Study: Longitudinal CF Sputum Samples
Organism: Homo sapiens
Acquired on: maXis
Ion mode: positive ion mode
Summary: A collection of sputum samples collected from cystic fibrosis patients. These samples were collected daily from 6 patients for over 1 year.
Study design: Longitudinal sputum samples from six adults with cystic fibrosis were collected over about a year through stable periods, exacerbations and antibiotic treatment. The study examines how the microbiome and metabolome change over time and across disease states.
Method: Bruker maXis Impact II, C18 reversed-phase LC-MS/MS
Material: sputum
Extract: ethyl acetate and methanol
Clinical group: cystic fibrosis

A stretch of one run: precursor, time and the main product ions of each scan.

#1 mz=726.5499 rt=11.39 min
MZ 723.558 INT 100
MZ 184.074 INT 84
MZ 339.287 INT 75
MZ 542.488 INT 75
MZ 361.272 INT 59
MZ 722.552 INT 55
MZ 724.552 INT 49
MZ 337.272 INT 47
MZ 666.480 INT 47
MZ 667.490 INT 37
MZ 185.075 INT 37
MZ 543.489 INT 33
MZ 146.980 INT 32
MZ 392.292 INT 30
MZ 587.540 INT 28
MZ 363.288 INT 25
MZ 279.264 INT 21
MZ 362.278 INT 21
MZ 307.294 INT 20
MZ 364.260 INT 19
MZ 585.518 INT 17
MZ 726.559 INT 13

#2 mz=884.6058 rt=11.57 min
MZ 884.607 INT 100
MZ 184.072 INT 11
MZ 880.707 INT 1
MZ 882.709 INT 1
MZ 185.075 INT 1
MZ 881.704 INT 1

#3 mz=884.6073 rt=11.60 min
MZ 884.607 INT 100
MZ 184.073 INT 8
MZ 881.713 INT 1
MZ 880.719 INT 1
MZ 185.077 INT 1
MZ 186.078 INT 1

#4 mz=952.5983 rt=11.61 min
MZ 884.606 INT 100
MZ 885.617 INT 48
MZ 886.610 INT 34
MZ 111.084 INT 14
MZ 303.157 INT 13
MZ 264.268 INT 10
MZ 647.496 INT 10
MZ 310.150 INT 10
MZ 949.611 INT 10
MZ 465.288 INT 10
MZ 884.735 INT 9
MZ 184.066 INT 8
MZ 415.218 INT 8
MZ 349.202 INT 8
MZ 269.183 INT 8
MZ 526.338 INT 8
MZ 265.250 INT 7
MZ 295.234 INT 7
MZ 325.206 INT 7
MZ 884.927 INT 7
MZ 907.585 INT 7
MZ 762.537 INT 7

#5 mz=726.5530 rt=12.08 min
MZ 184.072 INT 100
MZ 542.489 INT 74
MZ 337.274 INT 59
MZ 361.273 INT 41
MZ 666.487 INT 40
MZ 363.288 INT 30
MZ 339.281 INT 30
MZ 146.981 INT 25
MZ 543.485 INT 21
MZ 185.072 INT 21
MZ 724.564 INT 18
MZ 364.261 INT 17
MZ 726.546 INT 13
MZ 390.287 INT 13
MZ 362.269 INT 11
MZ 587.530 INT 11
MZ 392.294 INT 11
MZ 667.475 INT 10
MZ 186.076 INT 10
MZ 365.261 INT 10
MZ 307.112 INT 9
MZ 247.237 INT 9

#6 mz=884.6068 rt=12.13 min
MZ 884.606 INT 100
MZ 184.074 INT 6
MZ 185.079 INT 1
MZ 881.699 INT 1

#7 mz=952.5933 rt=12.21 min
MZ 884.605 INT 100
MZ 885.610 INT 73
MZ 886.610 INT 39
MZ 742.581 INT 13
MZ 896.647 INT 12
MZ 906.583 INT 10
MZ 766.572 INT 10
MZ 399.196 INT 10
MZ 780.590 INT 9
MZ 794.610 INT 8
MZ 232.219 INT 8
MZ 497.271 INT 8
MZ 725.560 INT 8
MZ 656.453 INT 7
MZ 748.539 INT 7
MZ 792.591 INT 7
MZ 379.138 INT 7
MZ 184.078 INT 7
MZ 133.083 INT 7
MZ 696.486 INT 7
MZ 351.174 INT 7
MZ 520.510 INT 6

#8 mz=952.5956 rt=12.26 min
MZ 884.612 INT 100
MZ 885.602 INT 48
MZ 886.606 INT 19
MZ 766.566 INT 13
MZ 887.610 INT 11
MZ 792.596 INT 11
MZ 754.548 INT 9
MZ 767.558 INT 9
MZ 768.603 INT 9
MZ 906.597 INT 9
MZ 950.698 INT 9
MZ 782.557 INT 8
MZ 821.526 INT 8
MZ 387.205 INT 8
MZ 195.101 INT 7
MZ 575.291 INT 7
MZ 750.504 INT 7
MZ 418.375 INT 7
MZ 695.503 INT 7
MZ 740.549 INT 7
MZ 327.170 INT 7
MZ 541.457 INT 6

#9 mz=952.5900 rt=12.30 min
MZ 884.604 INT 100
MZ 885.604 INT 52
MZ 886.608 INT 18
MZ 766.581 INT 13
MZ 887.608 INT 12
MZ 768.591 INT 9
MZ 521.505 INT 8
MZ 339.023 INT 8
MZ 906.585 INT 7
MZ 263.164 INT 7
MZ 351.172 INT 7
MZ 697.518 INT 7
MZ 638.436 INT 7
MZ 739.544 INT 7
MZ 710.503 INT 6
MZ 891.104 INT 6
MZ 743.573 INT 6
MZ 742.556 INT 6
MZ 950.706 INT 6
MZ 733.550 INT 6
MZ 794.576 INT 6
MZ 160.068 INT 5

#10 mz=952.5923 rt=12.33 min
MZ 884.602 INT 100
MZ 886.613 INT 42
MZ 885.605 INT 29
MZ 766.572 INT 21
MZ 887.631 INT 20
MZ 907.595 INT 18
MZ 906.576 INT 16
MZ 697.535 INT 16
MZ 725.541 INT 15
MZ 740.545 INT 11
MZ 908.602 INT 10
MZ 141.106 INT 10
MZ 754.536 INT 9
MZ 768.587 INT 9
MZ 522.514 INT 9
MZ 520.494 INT 8
MZ 390.315 INT 8
MZ 895.648 INT 7
MZ 780.591 INT 7
MZ 181.124 INT 7
MZ 508.368 INT 7
MZ 489.269 INT 7

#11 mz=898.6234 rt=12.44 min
MZ 898.628 INT 100
MZ 184.075 INT 43
MZ 841.612 INT 25
MZ 839.599 INT 17
MZ 632.469 INT 12
MZ 842.623 INT 11
MZ 717.620 INT 10
MZ 766.556 INT 9
MZ 830.569 INT 9
MZ 715.580 INT 9
MZ 773.517 INT 8
MZ 459.217 INT 8
MZ 184.115 INT 8
MZ 529.220 INT 8
MZ 837.559 INT 7
MZ 843.609 INT 7
MZ 832.565 INT 7
MZ 836.542 INT 7
MZ 896.689 INT 7
MZ 313.277 INT 7
MZ 840.605 INT 7
MZ 489.358 INT 7

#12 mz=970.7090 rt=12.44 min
MZ 628.603 INT 100
MZ 264.267 INT 47
MZ 630.606 INT 46
MZ 968.697 INT 42
MZ 629.604 INT 35
MZ 967.690 INT 34
MZ 768.582 INT 22
MZ 769.592 INT 22
MZ 766.574 INT 22
MZ 610.595 INT 22
MZ 952.721 INT 21
MZ 631.623 INT 20
MZ 265.270 INT 20
MZ 954.704 INT 18
MZ 767.581 INT 18
MZ 966.686 INT 17
MZ 707.504 INT 16
MZ 792.666 INT 15
MZ 770.610 INT 13
MZ 262.247 INT 13
MZ 282.281 INT 13
MZ 742.571 INT 12
